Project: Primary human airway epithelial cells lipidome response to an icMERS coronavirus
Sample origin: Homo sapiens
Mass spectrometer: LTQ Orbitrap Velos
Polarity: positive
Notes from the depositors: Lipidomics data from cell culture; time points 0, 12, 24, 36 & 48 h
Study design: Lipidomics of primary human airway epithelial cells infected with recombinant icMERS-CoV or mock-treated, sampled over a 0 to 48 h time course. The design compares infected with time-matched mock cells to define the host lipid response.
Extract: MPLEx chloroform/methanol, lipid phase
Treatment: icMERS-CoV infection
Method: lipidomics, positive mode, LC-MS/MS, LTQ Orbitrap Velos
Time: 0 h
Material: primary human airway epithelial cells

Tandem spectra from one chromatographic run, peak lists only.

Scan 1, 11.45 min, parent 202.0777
vs [>50%] | 202.0777
w [<5%] | 117.0698 141.1022 145.0648 159.0804 173.0963

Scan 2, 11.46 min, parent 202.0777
vs [>50%] | 141.1251 142.1387 184.2324
s [20-50%] | 185.1648
m [5-20%] | 146.1229 160.1338 161.0421 173.1157 183.1824

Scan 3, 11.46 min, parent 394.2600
vs [>50%] | 310.2025 376.2495
s [20-50%] | 309.1998 394.2610
m [5-20%] | 308.1964
w [<5%] | 208.1162

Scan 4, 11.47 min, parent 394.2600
vs [>50%] | 376.2781
s [20-50%] | 375.2760
m [5-20%] | 309.2230 310.2162 374.2731 377.2801

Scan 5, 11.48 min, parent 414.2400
vs [>50%] | 396.2932 397.2485
s [20-50%] | 353.2906 356.2890 379.2321 395.4836
m [5-20%] | 340.3059 351.2511 354.2632 355.3950 368.2846 369.2996 378.3949 405.9133

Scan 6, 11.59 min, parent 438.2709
vs [>50%] | 309.1997 375.2461 393.2569
s [20-50%] | 308.1965
m [5-20%] | 159.0682 185.1507 189.0914 210.1852 211.1885 237.8607 291.1932 313.1190 366.9404 392.2498

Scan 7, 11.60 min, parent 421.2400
vs [>50%] | 376.2591
s [20-50%] | 291.1937
m [5-20%] | 155.0102 367.3353 368.3388 375.2507
w [<5%] | 235.1201

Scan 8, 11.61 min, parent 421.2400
vs [>50%] | 319.1929
m [5-20%] | 337.1988 367.3720 375.3151 376.3095
w [<5%] | 320.1050 368.3891

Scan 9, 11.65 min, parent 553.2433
vs [>50%] | 495.2438
s [20-50%] | 392.2371 493.3250 535.3967
m [5-20%] | 144.0849 385.1757 494.3730 517.3635 534.4672 536.3657
w [<5%] | 477.4409

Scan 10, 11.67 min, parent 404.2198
vs [>50%] | 326.1620 386.2540 387.2278
s [20-50%] | 286.1029 341.1939 345.1780 369.2658
m [5-20%] | 180.0732 205.0693 207.0697 284.1350 343.1933 359.2321 376.2914

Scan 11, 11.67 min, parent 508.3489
vs [>50%] | 490.9452
s [20-50%] | 116.1432 175.9472 242.9333 345.0087 489.9564
m [5-20%] | 91.9148 173.9500 193.1633 249.1032 311.1755 331.8404 409.9610 462.9322

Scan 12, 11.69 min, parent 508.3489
vs [>50%] | 421.3448 490.3866 491.3361
s [20-50%] | 392.3564 393.2530 448.2643 450.3424 472.2930 473.3095
m [5-20%] | 348.2230 420.3050 423.2850 434.4476 465.5305

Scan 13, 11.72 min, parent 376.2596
vs [>50%] | 293.1447 358.2551
s [20-50%] | 292.1769 302.1849
m [5-20%] | 209.1595 260.3109 274.2557 275.1530 291.2003 306.2482 341.2495 357.2922 359.1267 360.2632

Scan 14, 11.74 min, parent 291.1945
vs [>50%] | 207.1364 291.1927
m [5-20%] | 149.0594 190.1099 207.1132 234.1234
w [<5%] | 105.0333 123.0793 123.1166 175.0862 206.1286 235.1319 249.1468 276.1708

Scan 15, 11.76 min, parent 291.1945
vs [>50%] | 273.2099
s [20-50%] | 207.1275
m [5-20%] | 163.1763 175.1608 190.1546 231.2435 233.2161 234.2055 235.1504 245.2393 247.1818 249.2148 263.2199 274.1790

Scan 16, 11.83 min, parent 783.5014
vs [>50%] | 392.3538 724.6283 725.4763 765.4152
s [20-50%] | 449.3438 453.3933 540.4131 557.2599 597.5269 696.4708 721.5073 723.5166 748.5336 766.4117

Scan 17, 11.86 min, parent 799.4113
vs [>50%] | 781.5490
s [20-50%] | 506.2773 533.3754 669.4788 681.4545 702.1346 723.5818 727.6313 739.4532 741.5446 782.4698
m [5-20%] | 266.1073 738.4213 790.9767

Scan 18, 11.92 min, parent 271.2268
vs [>50%] | 91.0544 105.0333 109.1016 111.0438 149.0594 167.1053 215.1094 243.1733 243.2496 253.1571
s [20-50%] | 126.1425 177.1478 212.0808 215.0729

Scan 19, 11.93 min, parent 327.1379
vs [>50%] | 105.0334 205.0857
s [20-50%] | 309.1483
m [5-20%] | 91.0542 177.0543 223.0752 327.1364
w [<5%] | 249.0906

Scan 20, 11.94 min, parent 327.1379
vs [>50%] | 205.0465 309.1172
s [20-50%] | 105.0410 223.0497
m [5-20%] | 207.1027
w [<5%] | 249.1057 309.9638

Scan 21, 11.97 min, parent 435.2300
vs [>50%] | 417.2552
s [20-50%] | 323.0128 351.2573 376.3257 418.2819
m [5-20%] | 320.8530 324.9483 357.3681 375.2694 377.2318 389.4075 393.2143 399.2508 403.3859

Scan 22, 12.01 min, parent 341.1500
vs [>50%] | 219.0579 221.1029 247.1176 323.1748
s [20-50%] | 104.9996 237.0258
m [5-20%] | 117.0293 148.9979 223.1015 263.1694 281.1514 283.1965 295.1594 305.1552

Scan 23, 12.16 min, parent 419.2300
vs [>50%] | 401.3221 402.2621
s [20-50%] | 251.1878 252.2124 275.1388 359.1609
m [5-20%] | 127.1671 209.1440 293.2207 345.1066 363.1992 373.3531 383.2892 391.1733

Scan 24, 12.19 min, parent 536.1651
vs [>50%] | 149.0447 281.0508 299.0613
s [20-50%] | 344.9761 415.0361
m [5-20%] | 167.0553 221.0842 223.0632 239.0948 341.0175 359.0282

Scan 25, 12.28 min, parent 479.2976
vs [>50%] | 392.2976
s [20-50%] | 433.2885
m [5-20%] | 387.2126 421.3542 423.1868 461.3870

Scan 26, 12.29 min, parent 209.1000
vs [>50%] | 191.0491
s [20-50%] | 131.0673 149.1333 151.1765 153.1528 167.0729
m [5-20%] | 110.9946 115.0354 129.0658 130.1089 135.1507 137.1736 181.1992
w [<5%] | 123.1356

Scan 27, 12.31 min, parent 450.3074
vs [>50%] | 390.1246 392.2604
s [20-50%] | 432.3636 433.2274
m [5-20%] | 362.3550 363.3336 377.4314 391.1489 393.2197 408.2466 409.2040 414.2911 415.2887 431.7423

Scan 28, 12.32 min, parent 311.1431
vs [>50%] | 107.0545 205.1067 283.1940 293.2222
m [5-20%] | 79.0926 105.0348 189.0753 191.0710 205.8225 233.1624 275.3328

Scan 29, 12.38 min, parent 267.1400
vs [>50%] | 211.0794 249.1816
s [20-50%] | 147.0773
m [5-20%] | 143.1459 163.1945 169.0636 209.1474 220.1694 221.2214 231.1577
w [<5%] | 161.1246 207.2242 211.9372 225.2596

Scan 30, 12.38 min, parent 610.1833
vs [>50%] | 355.0694
s [20-50%] | 221.0839 285.0090 299.0612
m [5-20%] | 149.0446 167.0551 239.0945 281.0506 344.9760 400.9839 415.0357 418.9944
